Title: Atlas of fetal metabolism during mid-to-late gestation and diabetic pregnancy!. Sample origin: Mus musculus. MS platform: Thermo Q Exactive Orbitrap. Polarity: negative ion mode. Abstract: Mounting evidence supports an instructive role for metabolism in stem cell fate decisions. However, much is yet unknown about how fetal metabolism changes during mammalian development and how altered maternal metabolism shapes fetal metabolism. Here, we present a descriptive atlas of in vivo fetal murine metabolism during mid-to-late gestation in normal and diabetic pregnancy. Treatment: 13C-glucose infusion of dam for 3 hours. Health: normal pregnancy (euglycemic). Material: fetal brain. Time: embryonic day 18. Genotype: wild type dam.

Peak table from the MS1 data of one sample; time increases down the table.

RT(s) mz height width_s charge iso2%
119 254.1140 2.2e5 12 - -
122 135.0429 1.2e6 19 1 -
122 131.0692 1.0e6 19 - -
122 220.0626 3.3e5 16 - -
122 165.0535 3.0e5 19 - -
122 172.0957 2.8e5 12 - -
122 199.0048 2.4e5 19 - -
125 188.0906 3.0e5 28 - -
125 116.9264 2.5e5 19 - -
129 169.0960 1.3e6 31 1 -
129 103.0380 6.3e5 22 1 -
129 190.0520 5.1e5 29 1 9
129 172.9891 3.8e5 16 - -
132 148.9986 3.5e5 22 - -
132 115.0380 2.7e5 45 - -
132 91.0201 2.4e5 32 - -
141 121.0274 1.1e7 38 1 -
141 134.0450 4.6e5 38 1 -
144 176.0365 2.8e5 41 1 -
148 117.0536 8.2e5 45 1 -
151 125.0335 8.1e5 32 1 -
151 241.0808 2.4e5 32 1 -
160 194.0106 4.2e5 32 1 5
164 87.0432 3.3e5 58 1 -
167 166.0521 3.4e6 32 - -
180 162.0208 2.6e5 39 1 17
186 204.0644 6.8e5 35 1 -
199 111.0180 1.9e6 29 1 -
202 218.1012 9.6e6 51 1 1
202 437.2103 7.0e5 32 1 4
205 240.0831 3.1e5 48 - -
215 130.0488 6.2e5 41 1 -
218 189.0018 5.9e5 71 1 -
221 356.0264 7.5e5 25 1 7
221 89.0225 6.9e5 22 - -
221 385.1254 5.7e5 32 1 7
221 134.0450 3.1e5 51 - -
224 166.0157 9.8e6 38 1 5
231 190.0698 4.6e5 44 1 7
234 92.0325 6.5e6 9 - -
234 181.0484 4.7e6 32 1 1
234 112.0495 3.6e5 35 1 -
237 160.0592 9.6e5 38 1 2
237 196.0262 3.9e5 32 1 6
240 164.0695 1.1e7 22 1 1
240 89.0313 9.0e5 13 1 58
240 92.0418 2.7e5 13 - -
243 410.0840 7.7e5 23 1 5
243 89.0124 6.6e5 13 1 18
243 89.0194 4.4e5 13 - -
243 408.1377 3.1e5 23 1 -
243 89.0166 3.0e5 19 - -
243 89.0285 2.7e5 19 - -
243 89.0450 2.7e5 23 1 10
247 89.0224 9.1e7 29 1 9
247 92.0324 2.8e7 29 1 1
247 90.0258 1.2e7 29 1 2
247 187.0396 1.8e6 26 - -
247 190.0497 1.0e6 29 1 8
247 188.0430 4.6e5 26 - -
247 189.0532 2.3e5 23 1 60
250 103.0380 1.4e6 36 1 -
250 89.0318 9.6e5 23 1 55
250 186.0432 4.5e5 26 - -
250 189.0465 3.0e5 26 - -
250 243.0600 2.9e5 36 1 -
250 92.0421 2.8e5 19 - -
253 89.0196 4.7e5 29 - -
256 166.0521 3.3e6 156 - -
256 111.0179 1.3e6 39 1 -
256 89.0132 8.4e5 20 - -
256 245.0757 4.6e5 33 1 -
256 92.0229 2.5e5 26 - -
260 152.0000 2.1e6 10 1 9
260 89.0334 2.6e5 39 1 -
263 396.0683 3.1e5 20 1 -
266 90.0258 6.2e6 16 - -
266 152.0001 4.9e6 22 1 4
266 135.0290 6.6e5 39 1 -
266 89.0138 4.8e5 16 - -
266 91.0381 4.6e5 36 - -
270 89.0224 3.8e7 16 - -
270 130.0852 1.4e7 41 1 -
270 193.0695 1.1e6 29 1 -
270 207.0752 2.8e5 29 1 -
270 119.0328 2.6e5 54 - -
273 217.0807 1.0e6 32 1 18
273 306.0554 5.5e5 19 1 -
273 220.0907 2.7e5 32 1 12
279 128.0332 2.5e6 35 1 10
288 187.0701 1.2e6 28 1 9
288 195.0421 2.8e5 25 1 -
292 178.0699 6.0e5 31 1 -
292 144.0280 4.2e5 28 1 12
292 150.0373 2.8e5 22 1 -
295 146.0437 7.1e6 25 1 104
295 267.0713 5.4e5 31 1 -
295 116.0332 2.4e5 28 - -
301 189.0382 2.3e6 22 1 1
301 203.0652 2.8e5 25 1 8
